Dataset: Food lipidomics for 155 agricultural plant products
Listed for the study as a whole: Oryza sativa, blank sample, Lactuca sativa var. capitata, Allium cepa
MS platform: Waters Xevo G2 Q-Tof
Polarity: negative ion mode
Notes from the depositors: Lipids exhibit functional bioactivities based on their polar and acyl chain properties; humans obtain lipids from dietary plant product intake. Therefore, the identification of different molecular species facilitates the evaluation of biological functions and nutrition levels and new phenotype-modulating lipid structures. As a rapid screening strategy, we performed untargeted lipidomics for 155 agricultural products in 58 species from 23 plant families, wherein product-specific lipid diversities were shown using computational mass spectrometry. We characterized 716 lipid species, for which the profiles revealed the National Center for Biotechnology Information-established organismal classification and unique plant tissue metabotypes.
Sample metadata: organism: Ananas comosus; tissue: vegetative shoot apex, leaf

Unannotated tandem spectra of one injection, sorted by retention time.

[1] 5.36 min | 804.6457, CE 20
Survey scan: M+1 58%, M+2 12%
804.647[100],
766.921[1],
743.535[1],
571.726[1],
452.688[1],
449.189[2],
411.416[1],
411.378[1],
392.271[2],
351.345[1],
281.243[1],
271.239[1],
255.223[1],
110.985[60]

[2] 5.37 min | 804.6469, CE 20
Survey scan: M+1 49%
804.649[100],
791.273[1],
790.779[1],
745.547[1],
744.559[2],
641.443[1],
458.322[1],
455.228[1],
394.265[1],
392.269[1],
322.324[1],
281.246[1],
111.990[2],
110.985[36]

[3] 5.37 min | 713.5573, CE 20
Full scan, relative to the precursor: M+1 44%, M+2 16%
284.262[100],
283.266[97],
178.848[69]

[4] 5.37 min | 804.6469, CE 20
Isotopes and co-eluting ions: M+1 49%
804.647[100],
744.572[2],
545.217[1],
417.272[1],
392.259[1],
309.040[1],
282.253[1],
255.236[2],
191.018[1],
111.070[1],
111.036[1],
111.011[1],
110.984[61]

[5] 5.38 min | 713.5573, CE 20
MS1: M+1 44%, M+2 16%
284.271[58],
283.270[100],
255.244[75]

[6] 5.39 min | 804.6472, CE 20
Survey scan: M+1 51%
804.647[100],
746.576[1],
745.591[1],
580.039[1],
411.738[1],
411.391[1],
393.194[1],
392.265[1],
281.242[5],
111.987[1],
111.066[1],
111.033[1],
110.990[17],
110.980[42]

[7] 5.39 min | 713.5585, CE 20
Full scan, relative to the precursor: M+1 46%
454.250[48],
284.267[100],
283.264[79],
279.235[61]

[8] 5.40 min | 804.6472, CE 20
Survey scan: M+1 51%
804.651[100],
793.893[1],
746.537[1],
745.567[1],
510.811[1],
365.177[7],
281.270[1],
281.232[1],
280.236[1],
271.230[1],
112.984[2],
110.984[17]

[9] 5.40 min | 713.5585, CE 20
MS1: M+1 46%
670.201[40],
333.950[44],
283.254[53],
281.239[100],
255.222[49]

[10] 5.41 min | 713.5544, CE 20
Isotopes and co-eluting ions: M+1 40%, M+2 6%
283.943[38],
283.279[100]

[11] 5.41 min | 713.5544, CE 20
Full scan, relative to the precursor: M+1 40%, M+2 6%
283.265[93],
255.242[63],
163.062[100]

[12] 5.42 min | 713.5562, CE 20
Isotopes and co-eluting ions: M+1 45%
284.254[39],
279.224[100],
269.415[38]

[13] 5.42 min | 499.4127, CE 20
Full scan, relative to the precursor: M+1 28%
499.409[100],
365.097[7],
253.055[2],
164.042[6],
163.037[3],
146.029[3],
145.025[58],
120.052[3],
119.045[11],
118.041[12],
117.036[1]

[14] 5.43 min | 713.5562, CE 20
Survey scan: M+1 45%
285.269[68],
279.237[100],
207.022[93],
125.994[64]

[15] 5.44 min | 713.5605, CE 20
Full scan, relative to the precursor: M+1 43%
265.231[82],
255.226[95],
133.265[100]

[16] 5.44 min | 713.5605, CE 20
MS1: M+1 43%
255.239[21],
184.873[100]

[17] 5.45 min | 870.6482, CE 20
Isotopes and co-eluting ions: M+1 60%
825.666[19],
824.649[49],
785.605[6],
784.601[17],
783.586[25],
522.361[3],
521.363[7],
504.355[12],
503.354[24],
415.233[6],
368.361[19],
367.349[100],
279.229[22],
152.998[12]

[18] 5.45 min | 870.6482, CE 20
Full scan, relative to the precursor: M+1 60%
785.587[5],
784.589[16],
783.594[53],
644.564[7],
521.361[7],
504.359[9],
503.344[33],
416.224[6],
415.222[6],
368.368[10],
367.358[100],
280.226[7],
279.235[31],
152.996[29]

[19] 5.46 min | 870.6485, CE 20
826.664[20],
825.670[45],
824.680[25],
784.603[40],
783.598[56],
521.370[24],
504.359[10],
503.350[59],
368.354[20],
367.359[100],
281.232[7],
280.249[17],
279.232[12],
152.996[8]

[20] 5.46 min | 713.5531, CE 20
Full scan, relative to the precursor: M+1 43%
445.406[100],
436.785[16],
283.243[14],
123.010[18]

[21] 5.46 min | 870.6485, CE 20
824.653[8],
784.610[49],
783.729[17],
783.599[41],
783.547[11],
521.367[13],
503.350[18],
415.216[8],
369.362[15],
368.365[25],
367.360[100],
279.255[7],
279.231[23],
152.996[44]

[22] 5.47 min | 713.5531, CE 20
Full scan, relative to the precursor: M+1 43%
392.242[8],
283.265[23],
279.224[13],
256.231[100],
180.837[7],
145.099[11]

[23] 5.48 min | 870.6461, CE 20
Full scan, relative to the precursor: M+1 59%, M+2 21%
825.651[6],
785.603[8],
784.577[41],
783.592[55],
521.341[8],
504.348[11],
503.335[53],
369.353[12],
368.414[7],
368.357[15],
367.359[100],
324.163[11],
279.225[21],
152.996[14]

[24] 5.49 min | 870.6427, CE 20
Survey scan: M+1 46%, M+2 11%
825.659[13],
824.663[32],
784.599[52],
783.823[12],
783.626[17],
783.581[29],
522.365[11],
521.365[16],
503.367[16],
503.336[16],
415.225[14],
368.352[14],
367.351[100],
152.991[27]

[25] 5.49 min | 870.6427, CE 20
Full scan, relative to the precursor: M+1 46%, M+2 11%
804.643[29],
785.601[12],
784.583[46],
783.586[69],
594.190[14],
521.380[16],
521.346[17],
504.359[37],
503.352[93],
368.377[14],
367.357[100],
280.234[12],
279.237[33],
152.998[27]

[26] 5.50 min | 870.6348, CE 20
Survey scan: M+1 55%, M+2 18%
870.627[95],
824.668[55],
784.591[54],
783.602[62],
663.590[17],
521.368[45],
504.348[26],
503.349[59],
415.215[41],
368.372[32],
367.359[100],
367.286[82],
279.232[37],
211.018[41]

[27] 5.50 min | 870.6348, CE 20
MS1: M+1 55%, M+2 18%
870.628[100],
785.585[26],
784.599[17],
783.659[17],
783.577[56],
522.375[34],
521.375[12],
504.369[11],
503.345[20],
415.233[20],
368.356[14],
367.356[92],
279.234[37],
152.997[23]

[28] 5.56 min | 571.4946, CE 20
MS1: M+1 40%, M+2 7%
494.888[75],
302.186[29],
256.978[40],
252.267[43],
244.162[46],
230.159[28],
177.820[45],
139.076[49],
121.039[100]

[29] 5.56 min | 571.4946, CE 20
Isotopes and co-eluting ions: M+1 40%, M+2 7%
163.036[100],
118.957[86]

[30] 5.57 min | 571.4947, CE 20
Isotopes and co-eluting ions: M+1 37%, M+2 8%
348.393[49],
301.738[46],
147.516[100],
103.751[56]
